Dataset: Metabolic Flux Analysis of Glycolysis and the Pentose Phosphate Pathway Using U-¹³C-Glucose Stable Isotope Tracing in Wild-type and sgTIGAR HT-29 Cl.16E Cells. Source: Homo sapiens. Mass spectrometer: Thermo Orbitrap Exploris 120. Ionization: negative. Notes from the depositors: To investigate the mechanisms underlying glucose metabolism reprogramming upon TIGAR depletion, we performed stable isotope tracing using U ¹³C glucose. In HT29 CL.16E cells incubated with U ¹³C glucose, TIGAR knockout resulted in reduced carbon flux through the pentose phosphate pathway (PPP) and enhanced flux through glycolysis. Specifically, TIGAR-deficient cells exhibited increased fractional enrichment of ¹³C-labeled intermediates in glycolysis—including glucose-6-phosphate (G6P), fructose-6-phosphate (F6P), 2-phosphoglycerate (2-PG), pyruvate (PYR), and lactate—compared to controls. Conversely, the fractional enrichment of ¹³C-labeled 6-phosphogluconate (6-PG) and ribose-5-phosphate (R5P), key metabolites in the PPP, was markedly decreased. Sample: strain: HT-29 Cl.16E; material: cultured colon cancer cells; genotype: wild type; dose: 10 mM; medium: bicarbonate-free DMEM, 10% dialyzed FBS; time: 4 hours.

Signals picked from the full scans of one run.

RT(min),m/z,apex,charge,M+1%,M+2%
2.84,294.0673,1.9e5,-,-,-
2.85,78.9189,1.9e6,-,-,-
2.85,226.0891,6.3e5,-,-,-
2.85,281.0990,4.8e5,-,-,-
2.85,90.0188,4.6e5,-,-,-
2.85,74.0239,3.7e5,-,-,-
2.85,412.1200,2.8e5,-,-,-
2.85,517.1543,2.0e5,-,-,-
2.85,316.1209,1.9e6,1,16,-
2.85,459.1960,1.5e6,1,23,-
2.85,203.0866,1.3e6,-,-,-
2.85,318.0286,1.2e6,-,-,-
2.85,319.1310,1.0e6,1,10,-
2.85,71.0139,9.3e5,-,-,-
2.85,300.1064,7.8e5,1,15,-
2.85,276.0620,6.9e5,1,13,32
2.85,87.0088,5.9e5,-,-,-
2.85,201.0710,5.2e5,-,-,-
2.85,174.0375,4.8e5,-,-,-
2.85,168.9894,4.3e5,-,-,-
2.85,135.0678,3.3e5,-,-,-
2.85,322.0095,2.6e5,-,-,-
2.85,244.0998,2.4e5,-,-,-
2.85,445.1995,2.2e5,-,-,-
2.85,333.1271,1.4e6,1,12,-
2.85,315.1246,4.2e5,-,-,-
2.85,130.0510,3.6e5,-,-,-
2.85,176.9726,3.0e5,-,-,-
2.85,442.1306,2.6e5,-,-,-
2.85,544.1735,1.9e5,-,-,-
2.86,219.1006,2.7e5,-,-,-
2.86,173.9626,4.0e5,-,-,-
2.87,91.0505,6.1e5,-,-,-
2.87,280.0837,3.9e5,-,-,-
2.87,209.1547,2.9e5,-,-,-
2.88,99.9258,2.6e5,-,-,-
2.88,171.9469,6.7e5,-,-,-
2.89,90.0278,1.8e6,1,6,9
2.89,277.0736,6.1e5,-,-,-
2.89,119.9470,3.6e5,-,-,-
2.89,86.0247,1.9e5,-,-,-
2.90,254.0395,2.2e5,-,-,-
2.90,130.0874,1.8e6,-,-,-
2.90,143.9914,3.5e5,-,-,-
2.90,171.0149,1.9e5,-,-,-
2.90,126.9050,1.8e5,-,-,-
2.90,204.0481,7.9e5,-,-,-
2.90,169.0619,2.0e5,-,-,-
2.91,174.0020,4.4e5,-,-,-
2.92,179.0561,8.2e5,-,-,-
2.93,130.0874,1.7e6,-,-,-
2.94,193.0621,3.4e5,-,-,-
2.94,174.9569,2.4e5,-,-,-
2.94,119.9470,3.5e5,-,-,-
2.95,179.0561,1.1e6,-,-,-
2.95,73.0295,3.0e5,-,-,-
2.95,116.9725,2.2e5,-,-,-
2.95,103.0401,3.0e5,-,-,-
2.96,215.0328,1.3e6,-,-,-
2.96,367.1053,1.1e6,1,16,-
2.96,217.0298,4.5e5,1,7,-
2.96,373.1254,4.2e5,1,9,-
2.96,85.0043,3.6e5,-,-,-
2.96,221.0529,3.3e5,-,-,-
2.96,366.1089,2.6e5,1,15,66
2.96,113.0245,2.4e5,-,-,-
2.96,185.0762,2.2e5,-,-,-
2.97,168.9893,2.8e5,-,-,-
2.97,217.0030,1.0e6,-,-,-
2.99,128.0354,2.1e5,-,-,-
2.99,112.0517,3.2e5,-,-,-
3.00,234.9758,3.7e5,-,-,-
3.01,143.9915,6.0e5,1,3,-
3.01,119.9470,4.2e5,-,-,-
3.01,85.0043,3.9e5,-,-,-
3.03,387.0261,3.1e5,1,14,-
3.04,201.0255,1.4e6,-,-,-
3.04,143.9915,5.9e5,-,-,-
3.04,305.0231,4.6e5,1,11,-
3.04,116.9725,3.0e5,-,-,-
3.04,283.0287,1.9e5,1,14,19
3.04,160.0615,1.9e5,-,-,-
3.04,223.0200,2.9e5,-,-,-
3.04,119.9470,3.7e5,-,-,-
3.06,198.0748,1.3e6,-,-,-
3.07,119.9470,3.8e5,-,-,-
3.07,74.0248,2.4e5,-,-,-
3.08,128.0354,2.6e5,-,-,-
3.08,160.0615,3.2e5,1,8,-
3.08,158.9391,2.7e5,-,-,-
3.08,174.0303,2.6e5,-,-,-
3.08,144.0666,2.0e5,-,-,-
3.08,139.9846,5.8e5,-,-,-
3.08,85.0043,4.5e5,-,-,-
3.08,112.0517,3.6e5,-,-,-
3.08,274.0609,2.2e5,1,12,-
3.09,119.9470,3.5e5,-,-,-
3.09,280.0779,2.3e5,-,-,-
3.09,255.1326,1.1e6,1,11,4
3.09,444.0840,3.0e5,-,-,-
